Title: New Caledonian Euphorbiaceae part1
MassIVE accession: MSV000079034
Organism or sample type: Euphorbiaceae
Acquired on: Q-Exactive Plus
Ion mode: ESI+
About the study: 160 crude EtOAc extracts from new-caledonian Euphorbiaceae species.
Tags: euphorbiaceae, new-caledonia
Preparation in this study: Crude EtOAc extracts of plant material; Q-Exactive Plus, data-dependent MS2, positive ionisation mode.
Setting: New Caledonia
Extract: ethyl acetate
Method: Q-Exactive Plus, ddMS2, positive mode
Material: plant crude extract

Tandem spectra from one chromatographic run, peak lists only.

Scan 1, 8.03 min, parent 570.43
mz = 81.070,93.070,95.049,95.086,105.070,107.086,109.101,119.085,120.088,121.101,131.085,133.101,134.104,143.085,145.101,146.104,147.117,157.101,158.104,159.117,160.120,169.101,171.116,172.120,173.132,174.136,175.148,183.116,184.120,185.132,186.136,196.121,197.132,198.136,209.132,210.135
Rel. Int. = 406,560,323,357,565,539,277,981,313,358,418,597,249,352,999,419,248,515,280,455,203,236,345,245,349,197,195,282,200,272,187,181,262,198,249,196

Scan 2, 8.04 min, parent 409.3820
mz = 55.055,57.070,67.055,69.070,71.086,79.054,81.070,83.086,93.070,95.086,97.101,105.070,107.086,109.101,111.117,119.085,121.101,123.117,133.101,135.116,137.132,145.100,147.117,149.132,159.117,161.132,163.148,173.132,175.148,177.164,189.163,191.106,191.179,203.179,205.195,217.194
Rel. Int. = 125,174,170,756,91,91,588,287,278,870,184,140,500,999,111,246,500,428,268,380,190,157,244,449,154,226,330,107,196,82,153,93,292,194,95,124

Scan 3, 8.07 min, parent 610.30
mz = 435.246,448.216,449.223,460.223,461.226,462.232,463.238,464.242,475.240,489.256,494.259,507.223,521.247,547.269,548.274,549.275,550.278,577.272,580.255,581.306,610.299
Rel. Int. = 22,24,25,27,77,138,128,21,38,30,23,34,25,53,135,999,238,38,26,33,155

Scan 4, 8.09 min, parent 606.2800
mz = 433.238,447.215,459.215,460.224,461.232,473.233,487.249,505.217,519.239,547.269,575.264,578.251,579.296
Rel. Int. = 22,27,39,92,118,36,27,32,21,999,37,23,31

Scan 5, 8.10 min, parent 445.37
mz = 55.055,57.070,67.054,69.070,71.086,81.070,83.086,93.070,95.086,97.101,105.069,107.085,109.101,111.117,119.085,121.101,123.116,131.085,133.101,135.116,137.059,145.101,147.116,149.096,157.100,159.116,163.111,164.083,165.091,166.094,173.132,177.090,191.106,203.106,205.121,428.365
Rel. Int. = 112,131,67,252,49,210,174,110,176,97,81,133,155,53,102,89,59,50,84,73,55,92,52,83,66,73,48,153,999,49,54,65,61,64,123,132

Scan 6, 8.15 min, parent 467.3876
mz = 55.055,57.070,67.055,69.070,71.086,81.070,83.086,85.065,89.060,93.070,95.086,105.070,107.086,109.101,119.085,121.101,123.117,131.085,133.101,135.117,137.132,145.101,147.116,149.132,159.116,161.132,163.147,171.116,173.132,175.147,185.132,187.147,189.163,199.148,201.163,213.163
Rel. Int. = 103,169,272,312,110,906,191,111,111,358,999,200,450,626,264,389,408,95,290,332,578,188,233,220,188,191,108,105,154,140,93,137,120,97,115,92

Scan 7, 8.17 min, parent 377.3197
mz = 55.055,57.070,67.055,69.070,71.086,81.070,83.086,93.070,95.086,107.086,109.101,121.101,123.116,125.132,143.085,149.132,157.101,159.116,171.117,173.132,183.116,185.132,195.116,197.132,199.148,209.132,211.148,213.164,223.148,225.163,237.163,251.179,252.186,253.194,293.225,377.320
Rel. Int. = 48,193,44,999,28,200,249,38,95,56,81,52,37,27,24,34,177,132,47,22,73,33,27,56,45,26,56,24,25,41,34,80,110,61,40,113

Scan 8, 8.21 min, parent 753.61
mz = 58.066,60.081,81.070,95.086,144.101,162.112,200.128,236.149,237.152,456.367,457.371,474.378,475.381,478.352,479.356,496.362,497.365,734.592,735.594
Rel. Int. = 64,27,27,25,184,53,22,999,127,207,82,463,190,84,38,143,75,57,52

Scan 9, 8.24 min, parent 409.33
mz = 55.055,57.070,64.078,67.055,69.070,71.086,81.070,83.086,85.101,93.070,95.086,97.101,105.070,107.086,108.089,109.101,111.117,119.085,121.101,123.117,125.023,127.039,133.101,134.104,135.116,139.075,147.116,149.132,159.116,161.095,162.099,169.085,177.091,179.106,180.109,373.308
Rel. Int. = 176,408,203,80,999,245,266,520,144,148,331,276,95,293,78,257,151,124,146,118,267,188,261,91,147,113,114,89,96,114,78,122,216,220,198,86

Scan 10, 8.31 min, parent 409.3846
mz = 55.055,57.071,67.055,69.071,71.086,79.055,81.071,83.086,93.071,95.086,97.102,105.071,107.086,109.102,111.118,119.086,121.102,123.117,133.102,135.117,137.133,147.117,149.133,159.117,161.133,163.149,175.148,177.165,187.149,189.164,191.180,203.180,217.196,219.211,266.168,267.175
Rel. Int. = 67,134,123,419,58,55,578,262,178,999,115,104,411,874,96,136,436,575,185,487,330,191,601,83,263,452,140,73,59,170,417,116,161,65,81,178

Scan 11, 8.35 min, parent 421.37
mz = 55.055,57.071,69.070,71.086,81.070,83.050,83.086,85.102,93.070,95.086,97.101,107.086,109.101,111.117,119.086,121.101,123.081,123.117,133.101,135.081,135.117,137.060,139.075,147.116,151.075,155.070,159.116,161.096,161.132,165.128,171.117,175.112,179.106,189.127,375.362,403.357
Rel. Int. = 488,870,999,567,520,944,728,357,313,839,530,290,472,290,256,371,281,248,294,236,252,655,302,236,311,321,196,721,339,211,175,420,232,496,763,383

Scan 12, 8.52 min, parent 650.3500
mz = 433.245,447.221,459.221,460.229,461.237,462.241,473.239,474.242,487.254,488.260,505.224,515.249,517.265,533.260,534.263,547.273,575.270,576.272,589.323,590.326,591.331,593.282,594.284,617.317,621.354,650.348
Rel. Int. = 36,29,61,125,226,95,60,45,48,25,36,23,32,199,112,21,34,25,999,739,70,136,85,22,22,277

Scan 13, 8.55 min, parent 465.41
mz = 55.055,57.071,63.984,67.056,69.071,71.087,81.071,83.087,93.071,95.087,97.103,105.071,107.087,109.103,119.087,121.103,123.118,131.087,133.103,135.118,137.134,139.077,145.103,147.118,149.134,159.118,161.134,163.150,173.134,175.150,187.150,189.166,201.166,203.182,213.166,215.181
Rel. Int. = 137,212,184,138,546,143,999,259,430,920,204,269,547,753,368,633,356,130,382,401,159,228,255,380,333,336,457,243,303,339,252,229,172,136,136,142

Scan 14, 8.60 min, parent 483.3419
mz = 55.055,57.071,67.055,69.071,71.086,79.055,81.070,83.086,85.065,89.060,93.070,95.086,97.102,105.070,107.086,109.101,119.086,121.102,123.117,131.086,133.086,133.101,135.117,137.133,145.102,147.117,149.132,151.112,159.117,161.133,163.148,173.133,175.149,177.164,187.149,201.165
Rel. Int. = 96,263,82,513,170,77,999,195,71,885,501,923,225,184,442,714,265,664,404,103,286,348,468,101,95,308,322,66,81,225,185,87,79,99,106,103

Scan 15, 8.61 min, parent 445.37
mz = 55.055,57.071,69.071,71.087,81.071,83.087,85.102,93.071,95.086,97.102,107.086,109.102,111.118,121.102,123.117,135.081,137.061,139.076,149.097,151.076,163.076,163.113,165.092,171.118,175.113,177.092,179.071,181.087,189.092,189.128,191.108,203.108,205.123,217.124,231.140,445.374
Rel. Int. = 303,777,990,492,453,643,272,139,464,422,222,279,221,158,131,197,313,333,179,640,119,124,999,123,147,364,235,171,148,142,193,324,153,178,127,307

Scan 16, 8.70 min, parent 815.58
mz = 81.071,95.087,151.076,191.108,435.258,436.261,447.220,448.224,461.237,462.240,463.244,507.286,508.284,509.286,534.266,535.273,536.277,537.280
Rel. Int. = 21,24,27,22,30,23,35,47,49,93,33,54,84,26,131,730,999,280

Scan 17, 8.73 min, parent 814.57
mz = 64.018,435.255,447.216,461.232,462.238,507.277,508.278,534.262,535.269,536.273,537.275
Rel. Int. = 34,29,51,80,60,84,41,252,999,453,43

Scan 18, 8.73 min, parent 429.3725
mz = 55.055,57.071,64.058,69.070,71.086,81.070,83.086,85.102,93.070,95.086,97.101,105.070,107.086,109.101,111.117,119.086,121.101,123.117,133.101,135.117,145.101,147.117,149.096,149.132,159.117,161.132,163.112,165.091,166.094,167.070,173.132,175.111,177.091,191.106,205.122,411.362
Rel. Int. = 145,464,180,460,356,375,324,180,123,484,242,112,162,302,105,103,142,152,135,107,112,131,230,93,152,91,195,999,106,315,90,273,164,175,148,134

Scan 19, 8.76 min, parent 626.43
mz = 67.055,69.070,79.055,81.070,83.086,93.070,95.049,95.086,105.070,107.086,109.101,119.086,121.101,123.117,131.085,133.101,135.117,143.085,145.101,147.117,149.132,157.101,159.117,161.132,169.101,171.117,173.132,175.148,183.117,185.132,187.148,195.117,197.132,199.148,209.132,211.148
Rel. Int. = 263,329,191,779,174,613,643,819,624,816,791,964,999,313,397,745,531,322,911,410,261,562,675,335,226,417,475,353,344,261,320,196,320,178,233,170

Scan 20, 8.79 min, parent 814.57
mz = 81.070,189.091,435.253,447.215,461.232,462.238,489.263,507.278,508.278,534.262,535.270,536.273,537.275
Rel. Int. = 22,22,30,38,81,48,20,75,46,235,999,482,44

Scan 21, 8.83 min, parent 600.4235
mz = 55.055,57.071,67.055,69.071,79.055,81.071,83.087,89.061,93.071,95.050,95.087,98.061,105.071,107.087,109.102,112.077,119.087,121.102,123.118,131.086,133.102,135.118,143.087,145.102,147.118,151.076,157.103,159.118,161.134,165.093,171.118,173.133,181.124,183.118,197.134,483.386
Rel. Int. = 208,173,270,465,138,635,231,229,438,207,663,401,365,419,539,146,453,538,359,160,278,282,156,339,231,999,260,255,174,217,214,164,222,141,129,580

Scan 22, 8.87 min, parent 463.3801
mz = 55.055,57.071,63.977,69.071,71.086,81.071,83.086,85.102,95.086,97.102,107.086,109.102,111.117,125.060,137.060,139.076,149.060,149.097,151.076,165.055,165.091,167.071,175.112,177.092,178.095,179.071,181.087,189.128,193.086,203.108,399.363,403.358,404.363,417.372,445.369,446.373
Rel. Int. = 157,444,103,486,292,164,357,155,144,274,121,99,127,127,361,508,74,132,211,224,120,173,87,999,208,310,109,79,127,74,99,174,89,126,318,175

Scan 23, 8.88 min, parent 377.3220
mz = 55.055,57.071,64.020,67.055,69.071,70.074,71.086,81.071,83.086,95.086,107.086,109.102,121.102,123.118,125.133,143.087,155.086,157.102,159.117,171.118,183.117,195.118,197.133,199.149,209.134,211.149,225.165,237.164,251.180,252.188,253.196,293.228,377.321
Rel. Int. = 37,151,30,39,999,20,20,174,227,58,38,65,37,25,26,22,24,87,26,23,64,23,30,38,22,43,37,33,78,98,51,27,47

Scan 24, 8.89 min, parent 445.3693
mz = 55.055,57.071,64.024,67.055,69.071,71.086,81.071,83.050,83.086,85.102,93.071,95.086,97.066,97.102,107.086,109.102,111.081,111.117,121.102,123.081,123.117,135.117,137.060,139.076,149.097,149.133,151.076,163.149,165.055,165.091,177.092,179.071,193.087,203.107,307.301,417.374
Rel. Int. = 192,537,200,110,781,397,539,60,686,204,203,449,66,456,286,269,125,233,194,75,161,158,144,999,64,189,165,148,306,300,182,94,65,80,101,61

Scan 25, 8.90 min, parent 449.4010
mz = 55.055,57.071,69.071,71.086,81.071,83.086,85.102,93.071,95.086,97.102,107.086,109.102,111.118,119.086,121.102,123.045,123.118,135.117,137.097,139.076,147.081,149.133,151.112,165.092,165.128,171.081,179.108,179.144,187.076,193.159,207.175,211.112,225.092,347.296,403.396,431.390
Rel. Int. = 344,652,743,526,319,815,322,182,396,788,155,340,194,223,160,157,174,271,393,999,137,151,346,472,241,131,156,376,587,285,212,137,428,192,685,489

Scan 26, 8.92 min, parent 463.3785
mz = 55.055,57.071,69.071,71.086,81.071,83.086,85.102,93.071,95.086,97.102,107.086,109.102,111.117,121.101,123.117,125.060,137.060,137.097,139.076,149.097,151.075,153.055,155.070,165.055,165.091,167.071,177.091,178.095,179.070,179.107,181.086,193.086,399.363,403.358,417.374,445.367
Rel. Int. = 125,460,442,326,201,328,194,56,242,276,170,168,155,123,63,116,371,106,439,183,215,259,65,197,111,226,999,61,275,141,65,136,61,184,115,342

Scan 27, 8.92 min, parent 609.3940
mz = 64.064,67.055,69.071,79.055,81.071,91.055,93.070,95.086,105.070,107.086,109.102,119.086,121.102,131.086,133.102,135.117,143.086,145.101,147.117,149.096,157.101,159.081,159.117,167.107,169.102,171.117,173.133,183.117,187.148,195.118,197.133,199.149,215.144,233.154,273.186,299.201
Rel. Int. = 198,100,201,125,296,119,644,300,342,368,210,546,999,288,263,125,155,439,136,233,260,211,202,763,125,171,268,106,97,105,144,144,253,760,159,210

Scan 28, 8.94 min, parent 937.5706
mz = 69.070,404.198,485.222,499.235,500.243,506.230,511.238,525.208,526.224,527.268,528.274,533.220,534.224,537.251,538.255,539.230,541.246,551.228,554.255,555.261,556.266,561.212,571.256,572.264,573.268,581.240,582.246,593.241,599.252,600.255,611.250,613.267,615.282,640.255,641.262,659.273
Rel. Int. = 43,88,59,89,92,41,60,51,48,139,73,176,40,655,111,41,176,57,58,355,71,43,970,999,146,229,67,90,749,161,36,67,107,63,134,86

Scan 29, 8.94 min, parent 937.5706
mz = 69.071,404.199,485.219,499.236,500.243,506.232,511.237,512.230,525.213,526.223,527.271,528.272,533.219,534.222,537.251,538.255,541.246,542.246,554.254,555.261,556.265,571.256,572.262,573.267,581.241,582.244,593.237,599.251,600.254,613.266,615.282,616.290,640.257,641.261,642.263,659.273
Rel. Int. = 45,63,55,99,101,44,68,41,39,54,110,81,91,53,508,247,122,63,42,275,126,727,999,341,181,123,48,533,314,56,67,44,42,132,66,57

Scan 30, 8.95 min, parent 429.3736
mz = 55.055,57.071,69.071,71.086,81.071,83.050,83.086,85.102,93.070,95.086,97.102,105.071,107.086,109.102,111.117,119.086,121.102,123.081,123.117,133.102,135.117,137.096,145.102,147.117,149.096,157.101,159.117,163.112,164.083,165.091,173.133,175.112,177.091,189.128,191.108,205.123
Rel. Int. = 103,332,355,329,220,79,188,196,83,310,175,79,117,196,96,86,88,118,106,128,109,116,100,107,172,84,148,178,81,999,86,208,175,84,129,127
